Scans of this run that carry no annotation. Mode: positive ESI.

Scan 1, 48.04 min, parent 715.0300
149.0233	48
151.1481	43
157.1224	69
175.1329	176
191.1431	112
195.0030	140
207.2106	39
227.2005	461
233.1745	80
299.2578	134
300.2613	44
312.3257	120
356.2114	53
357.2104	53
523.4721	999
524.4754	785
525.4785	231
629.5291	67

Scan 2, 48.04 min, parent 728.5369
157.1223	390
167.0339	778
175.1329	999
189.0054	214
227.2004	231
233.1746	530
299.0615	225
299.2577	280
307.2628	281
312.3255	564
313.2738	283
341.2361	442
356.2116	417
357.2094	719
359.2090	318
361.2046	274
537.4876	434
538.4921	270

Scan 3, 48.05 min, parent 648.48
135.1170	29
171.1380	197
175.1329	51
227.2006	160
228.2036	29
264.2684	269
265.2724	60
276.2685	115
277.2724	31
278.2840	402
279.2874	87
283.2629	315
284.2665	68
303.3042	53
312.3258	999
313.3291	150
321.3147	50
338.3416	69

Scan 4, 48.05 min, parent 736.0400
157.1224	259
171.1381	207
175.1330	526
184.0733	588
199.1692	75
227.2005	999
228.2042	152
233.1748	172
255.2316	344
283.2627	124
307.2632	231
309.2789	210
312.3259	400
313.2737	384
325.2734	208
328.2843	377
369.3361	94
547.4727	100

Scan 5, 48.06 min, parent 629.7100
133.0860	36
149.0234	76
157.1223	105
175.1330	209
227.2005	999
228.2039	183
233.1747	84
264.2684	173
265.2721	35
276.2684	75
278.2840	246
279.2873	46
285.0098	43
299.0614	31
312.3259	104
313.3291	32
355.0698	51
627.4711	62

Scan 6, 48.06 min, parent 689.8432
149.0234	91
157.1224	101
171.1380	836
172.1413	83
175.1329	250
184.0734	76
227.2005	512
233.1745	109
264.2686	54
268.2632	100
280.2634	153
282.2789	391
283.2613	79
294.2788	66
309.2786	999
310.2818	221
312.3259	69
523.4722	85

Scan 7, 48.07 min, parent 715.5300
149.0233	63
157.1223	98
175.1329	236
191.1430	171
195.0029	372
227.2005	690
228.2039	91
233.1745	106
299.2578	79
300.2612	64
309.2786	56
312.3259	99
356.2119	68
357.2102	64
523.4722	263
524.4755	999
525.4785	318
629.5295	79

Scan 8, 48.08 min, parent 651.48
135.1169	28
157.1223	33
175.1330	94
227.2007	33
233.1738	35
264.2684	999
265.2718	216
278.2841	127
279.2876	81
303.3054	25
312.3258	761
313.3291	210
314.3320	25
321.3142	26
338.3411	41
362.2357	36
518.4919	23
597.2352	22

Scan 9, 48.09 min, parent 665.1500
157.1224	53
171.1380	685
172.1415	79
175.1329	108
227.2005	409
228.2039	60
264.2685	477
265.2719	104
276.2686	169
278.2841	698
279.2876	160
283.2630	999
284.2664	224
312.3272	53
341.2361	101
356.2116	71
357.2090	111
359.0284	90

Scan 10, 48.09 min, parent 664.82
157.1223	43
171.1380	683
172.1414	78
175.1331	75
199.1690	34
227.2005	370
228.2035	58
264.2685	375
265.2721	81
276.2686	139
278.2841	523
279.2876	100
283.2629	999
284.2663	219
312.3256	42
356.2121	50
357.2101	63
359.0284	63

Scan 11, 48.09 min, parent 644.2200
133.0861	33
157.1224	56
175.1328	119
191.1428	23
227.2005	35
233.1741	47
255.2325	60
256.2640	22
264.0649	21
264.2683	428
276.2684	311
278.2839	179
307.2632	25
312.3259	999
313.2734	21
313.3291	252
314.3333	33

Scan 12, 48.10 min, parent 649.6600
157.1227	31
171.1380	210
172.1414	39
175.1331	72
227.2007	103
233.1747	32
264.2684	999
265.2726	78
278.2841	400
279.2874	100
283.2629	319
284.2663	86
303.3055	31
312.3259	765
313.3293	174
321.3143	33
338.3425	43
362.2363	40

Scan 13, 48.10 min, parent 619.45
199.1694	91
227.2005	999
228.2038	114
255.2317	113

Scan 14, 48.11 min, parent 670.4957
149.0234	47
157.1223	39
175.1330	88
227.2005	347
233.1747	38
264.2683	30
284.2945	44
285.0094	98
299.0616	78
312.3259	999
313.3291	251
355.0697	102
356.0704	43
359.0282	54
361.2810	30
590.5115	77
591.5162	31
670.4969	40

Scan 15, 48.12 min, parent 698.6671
57.0344	35
57.0707	43
59.0500	215
69.0707	30
71.0863	37
81.0705	39
83.0861	27
85.1018	25
87.0447	34
88.0763	28
95.0861	45
109.1016	27
115.0757	23
117.0913	31
191.1431	23
227.2006	31
312.3259	999
313.3292	232

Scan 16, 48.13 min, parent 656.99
157.1223	205
175.1329	487
176.1363	60
227.2003	999
228.2039	168
233.1745	193
264.2683	80
265.2718	52
276.2684	133
278.2843	103
307.2635	71
312.3256	276
313.3288	91
356.2106	56
357.2097	49
576.4961	784
577.4987	362
578.5013	81

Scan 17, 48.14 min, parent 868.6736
71.0862	20
89.0603	27
95.0861	29
227.2005	999
228.2040	146
255.2318	944
256.2352	169

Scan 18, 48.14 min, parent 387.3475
55.0551	92
57.0343	83
57.0707	999
67.0550	211
69.0707	266
71.0863	977
81.0705	444
83.0862	304
85.1018	608
89.0603	198
95.0861	670
97.1017	271
101.0602	100
109.1016	338
111.0445	178
111.1172	120
123.1171	133
129.0547	280

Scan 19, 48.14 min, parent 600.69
175.1329	999
176.1364	105
199.1690	153
227.2005	957
233.1747	437
255.2316	438
271.2628	171
291.2162	102
307.2623	105
312.3257	181
313.3289	229
314.3320	136
363.1738	105
367.2684	89
447.2939	89
503.1386	186
505.3353	87
580.5453	82

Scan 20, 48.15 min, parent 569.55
123.1171	46
133.0860	74
149.0234	82
157.1223	134
175.1330	234
227.2005	999
228.2039	172
233.1747	78
257.2472	252
258.2512	46
271.2629	68
278.2834	37
285.2778	125
312.3254	31
383.1407	60
422.8044	37
439.2026	158
440.2076	51

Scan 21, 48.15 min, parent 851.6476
71.0863	42
81.0705	24
85.1019	31
95.0861	32
109.1015	23
149.0235	24
227.2006	999
228.2041	149
255.2318	941
256.2353	175

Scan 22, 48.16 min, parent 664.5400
157.1223	37
171.1379	701
172.1412	79
175.1329	77
227.2004	310
228.2038	44
233.1744	29
255.2320	34
264.2683	324
265.2717	68
276.2683	87
278.2840	451
279.2877	88
283.2628	999
284.2661	205
356.2116	49
357.2095	47
532.5070	31

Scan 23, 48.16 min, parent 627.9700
133.0862	35
149.0235	77
157.1223	97
175.1329	181
227.2005	999
228.2039	159
233.1747	49
255.2317	26
264.2683	146
276.2687	52
278.2842	144
285.0094	37
299.0610	31
312.3254	44
355.0689	37
361.2802	25
625.4655	233
626.4688	172

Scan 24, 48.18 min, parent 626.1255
133.0860	46
149.0235	90
157.1226	116
163.1484	39
175.1330	250
227.2004	999
233.1739	76
255.2318	98
264.2686	172
276.2691	75
278.2840	97
285.0095	44
312.3257	258
313.3289	152
355.0694	45
361.2794	50
452.4082	68
495.2675	71

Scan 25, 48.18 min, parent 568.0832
133.0862	53
149.0236	56
157.1223	100
175.1330	190
227.2005	999
228.2038	113
233.1747	52
238.2537	36
257.2474	202
271.2628	59
285.2779	73
407.8171	66
422.8035	38
425.8273	92
426.8286	48
439.2032	149
440.2038	43
481.8174	40

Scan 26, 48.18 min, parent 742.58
175.1329	196
199.1694	155
219.1742	219
227.2003	174
285.0092	122
299.0614	402
313.2734	434
336.1735	176
338.1945	410
339.1975	266
340.2029	123
355.0699	136
356.2115	793
357.2092	999
358.2122	213
359.0279	352
374.2221	265
375.2198	320

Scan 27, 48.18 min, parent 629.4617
175.1329	275
227.2004	999
228.2038	191
233.1746	140
264.2682	186
265.2722	34
276.2675	31
278.2839	235
279.2874	52
285.0103	34
291.2160	29
299.0599	31
307.2631	38
309.2255	25
312.3258	38
355.0693	52
413.2648	24
627.4700	25

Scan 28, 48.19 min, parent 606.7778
133.0860	115
157.1223	166
175.1329	345
199.1693	290
200.1727	192
227.2005	999
228.2039	795
229.2065	118
233.1747	122
255.2315	300
256.2354	278
303.3044	69
312.3256	146
338.3417	76
341.2358	247
439.2029	98
495.2657	478
496.2684	155

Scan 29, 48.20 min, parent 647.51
157.1220	52
171.1380	621
172.1415	77
175.1328	128
227.2004	279
228.2046	46
233.1745	49
255.2313	34
264.2684	741
265.2717	136
276.2684	178
277.2708	35
278.2839	999
279.2875	181
283.2629	891
284.2658	211
290.2839	51
312.3258	290

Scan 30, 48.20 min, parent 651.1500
157.1224	21
175.1329	45
264.2684	999
265.2717	223
278.2840	181
279.2874	74
312.3258	131
313.3290	38
362.2358	37
518.4935	24

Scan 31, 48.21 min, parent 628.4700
133.0861	41
149.0234	86
157.1224	75
175.1329	159
227.2005	999
228.2039	155
233.1745	53
264.2683	175
276.2680	42
278.2841	252
285.0095	34
290.2845	26
299.0621	25
307.2624	24
355.0701	41
626.4655	69

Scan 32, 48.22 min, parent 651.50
157.1222	21
175.1329	66
233.1746	29
264.2684	999
265.2716	215
278.2839	60
279.2874	39
312.3257	125
313.3289	39
362.2357	30
518.4934	24

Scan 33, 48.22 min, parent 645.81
149.0232	24
157.1221	49
171.1379	636
175.1329	113
227.2003	298
233.1740	41
255.2312	40
264.2683	513
265.2714	95
276.2682	213
277.2714	49
278.2839	230
279.2870	30
283.2627	999
290.2837	73
307.2630	21
312.3261	25
313.3281	29

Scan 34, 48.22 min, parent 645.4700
157.1225	64
171.1379	630
175.1329	140
227.2005	286
233.1744	44
255.2309	42
262.2527	24
264.2683	587
265.2721	87
276.2684	290
277.2715	37
278.2839	192
279.2872	36
283.2628	999
290.2837	87
307.2624	29
312.3257	53
313.3290	38

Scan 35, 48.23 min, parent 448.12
149.0234	999
149.0443	362
150.0269	109
150.0445	109
167.0555	413
168.0556	141
169.0517	86
225.0427	149
226.0432	97
325.9860	83
326.9842	93
343.9955	110
344.9940	103
359.0279	330
360.0286	790
361.0261	775
362.0263	234
363.0236	74

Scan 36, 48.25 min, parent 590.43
169.0266	57
171.1383	50
174.0724	52
175.1329	999
176.1361	110
227.2001	195
233.1743	342
234.1774	50
264.0645	101
304.0972	52
307.2632	51
309.2260	98
309.2785	55
362.1395	118
413.2666	110
415.2616	119
489.1586	52
501.0173	112

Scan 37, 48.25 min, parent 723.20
163.1480	135
175.1331	271
213.1849	164
227.2005	449
241.2161	383
255.2317	571
256.2352	125
303.3043	522
313.2736	999
314.2773	197
321.3150	536
338.2002	127
338.3415	848
356.2109	267
357.2099	200
369.3360	253
384.2419	250
385.2412	139

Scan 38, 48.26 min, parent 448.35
149.0234	999
149.0444	458
150.0447	134
151.0414	103
167.0554	501
168.0554	156
169.0520	130
225.0426	178
226.0432	142
325.9866	116
326.9844	120
343.9966	125
344.9946	145
359.0280	386
360.0285	902
361.0260	951
362.0264	257
363.0238	112

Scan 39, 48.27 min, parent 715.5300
149.0233	113
157.1222	141
175.1329	352
191.1429	205
195.0029	276
227.2004	999
228.2039	107
233.1747	159
307.2625	72
309.2779	59
312.3259	83
326.3405	56
357.2090	63
363.2888	71
523.4718	166
524.4753	764
525.4789	211
629.5299	72

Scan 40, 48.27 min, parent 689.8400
171.1379	754
172.1412	68
175.1329	104
223.0634	41
225.0423	50
227.2003	109
233.1747	39
285.0090	82
286.0095	48
287.0067	52
299.0612	116
300.0619	71
301.0588	75
309.2784	999
310.2817	184
355.0697	79
356.0700	75
357.0677	86

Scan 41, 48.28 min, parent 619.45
157.1223	34
175.1329	70
199.1693	597
200.1727	48
227.2004	999
228.2038	114
233.1750	27
255.2316	730
256.2350	99
264.2681	44
265.2718	47

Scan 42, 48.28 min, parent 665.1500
157.1224	51
171.1379	696
172.1413	86
175.1329	129
227.2005	410
228.2037	72
233.1743	52
264.2684	448
265.2718	103
276.2681	78
278.2841	664
279.2875	145
283.2628	999
284.2662	243
290.2837	46
341.2359	50
357.2091	48
359.0286	96

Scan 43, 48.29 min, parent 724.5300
175.1329	346
213.1849	201
227.2002	445
241.2159	363
255.2316	326
303.3043	489
313.2735	999
314.2769	226
321.3148	485
338.3412	757
339.3445	196
356.2112	326
357.2093	366
369.3360	459
384.2424	400
385.2408	330
535.4725	200
537.4879	701

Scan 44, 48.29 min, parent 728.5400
157.1223	401
167.0340	586
175.1329	998
233.1745	522
299.2576	264
307.2628	235
313.2742	286
340.3571	611
341.2362	249
356.2114	376
357.2091	776
359.0278	292
359.2087	321
369.3360	602
433.2456	632
435.2419	367
537.4877	999
538.4913	523

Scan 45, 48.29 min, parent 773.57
175.1330	519
184.0734	301
225.0428	73
227.2005	95
233.1748	252
255.2321	70
285.0094	104
295.2992	74
299.0616	155
307.2628	172
313.3083	101
355.0698	139
356.2126	60
357.2090	55
359.0282	185
369.3362	999
370.3396	289
413.2668	57

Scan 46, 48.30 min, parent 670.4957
149.0235	113
157.1224	104
175.1330	259
223.0635	93
225.0428	129
227.2005	999
233.1747	123
264.2684	96
285.0095	520
286.0096	158
287.0071	96
299.0615	376
300.0619	116
355.0697	458
356.0703	200
357.0677	126
359.0282	159
590.5116	161

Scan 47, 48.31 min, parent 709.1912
149.0233	220
157.1223	235
171.1377	108
175.1329	622
227.2004	999
228.2039	202
233.1746	297
255.2315	94
283.2617	131
299.2577	233
307.2632	103
313.2730	230
369.2678	84
521.4559	90
523.4719	244
524.4752	102
537.4877	301
538.4916	140

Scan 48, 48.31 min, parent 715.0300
149.0233	77
151.1481	49
157.1223	133
175.1329	322
191.1428	164
195.0030	136
227.2003	753
228.2038	50
233.1744	136
299.2574	119
307.2627	66
312.3257	51
326.3412	54
357.2083	52
363.2881	42
523.4719	999
524.4753	776
525.4785	201

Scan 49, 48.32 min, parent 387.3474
55.0551	105
57.0343	72
57.0707	999
67.0550	225
69.0706	279
71.0863	979
81.0705	461
83.0862	308
85.1018	636
89.0603	98
95.0861	683
97.1017	277
101.0600	65
109.1015	341
111.0444	109
111.1171	107
123.1172	128
129.0548	182

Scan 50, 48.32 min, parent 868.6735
71.0862	25
89.0604	32
95.0862	30
109.1013	21
227.2004	999
228.2040	141
255.2317	927
256.2349	159

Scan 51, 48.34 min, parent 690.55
157.1224	57
171.1380	784
172.1413	88
175.1329	150
227.2004	178
233.1748	58
268.2634	51
282.2790	77
285.0089	67
287.0068	65
299.0613	88
300.0621	61
301.0595	84
309.2785	999
310.2819	225
355.0695	68
356.0702	55
357.0676	103

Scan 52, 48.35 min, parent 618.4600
133.0862	30
157.1223	81
175.1329	159
199.1692	632
227.2004	999
233.1746	68
255.2317	758
264.2684	347
265.2718	94
459.1501	31
517.1945	50

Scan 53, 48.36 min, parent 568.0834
133.0862	48
149.0234	64
157.1224	97
175.1330	182
224.2370	31
227.2005	999
228.2040	114
233.1745	51
238.2531	34
257.2474	103
383.1409	56
407.8167	46
422.8028	40
425.8268	77
426.8282	36
439.2031	180
440.2059	52
481.8171	39

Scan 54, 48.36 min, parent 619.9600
133.0861	24
149.0232	22
157.1223	44
175.1329	115
199.1691	602
200.1724	72
227.2003	999
228.2038	151
233.1740	41
255.2315	715
256.2348	111
264.2680	54
265.2722	45
603.5464	26

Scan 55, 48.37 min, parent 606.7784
133.0861	300
149.0236	132
157.1222	414
169.0261	171
175.1329	909
199.1692	121
227.2001	402
228.2042	149
233.1744	312
255.2314	126
268.2628	164
282.2791	175
341.2371	141
439.2029	175
495.2660	999
496.2691	389
551.3282	151
591.5455	255

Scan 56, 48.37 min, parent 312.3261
55.0551	29
57.0708	153
67.0550	32
69.0706	95
71.0863	110
81.0705	61
83.0862	88
85.1018	71
88.0764	81
91.0547	72
95.0861	76
97.1017	68
102.0919	64
109.1016	44
111.1174	28
121.1015	28
135.1171	29
312.3258	999

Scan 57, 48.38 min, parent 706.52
149.0234	308
157.1224	190
171.1379	108
175.1330	473
213.1847	91
227.2005	999
233.1745	184
241.2162	87
255.2319	176
283.2628	123
285.0092	72
299.0610	88
307.2621	105
355.0680	73
357.0697	98
359.0277	96
361.0260	86
535.4727	88

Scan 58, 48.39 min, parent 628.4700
133.0860	31
149.0233	88
157.1224	62
175.1329	125
227.2005	999
228.2039	144
233.1744	43
264.2682	106
276.2676	24
278.2840	200
285.0097	36
290.2834	37
299.0619	29
355.0703	39
359.0273	22
626.4675	35

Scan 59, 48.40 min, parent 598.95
133.0863	183
149.0234	233
157.1224	395
159.1379	88
175.1330	999
176.1363	93
185.1537	129
226.2530	199
227.2006	500
228.2045	100
233.1747	335
238.2530	281
255.2316	503
299.0617	111
301.0588	92
307.2625	95
312.3267	193
579.5464	184

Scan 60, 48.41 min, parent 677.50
149.0233	106
157.1224	179
175.1330	470
177.1640	112
184.0734	999
187.1121	111
227.2011	102
233.1747	164
259.2414	129
264.2686	138
268.2631	297
276.2681	109
278.2838	313
282.2795	230
290.2840	117
340.3573	578
341.3611	110
511.2602	147

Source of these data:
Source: Theonella swinhoei
Mass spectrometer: Q Exactive
Preparation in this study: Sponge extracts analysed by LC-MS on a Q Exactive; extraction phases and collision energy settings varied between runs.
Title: Theonella swinhoei (white chemotype)
Repository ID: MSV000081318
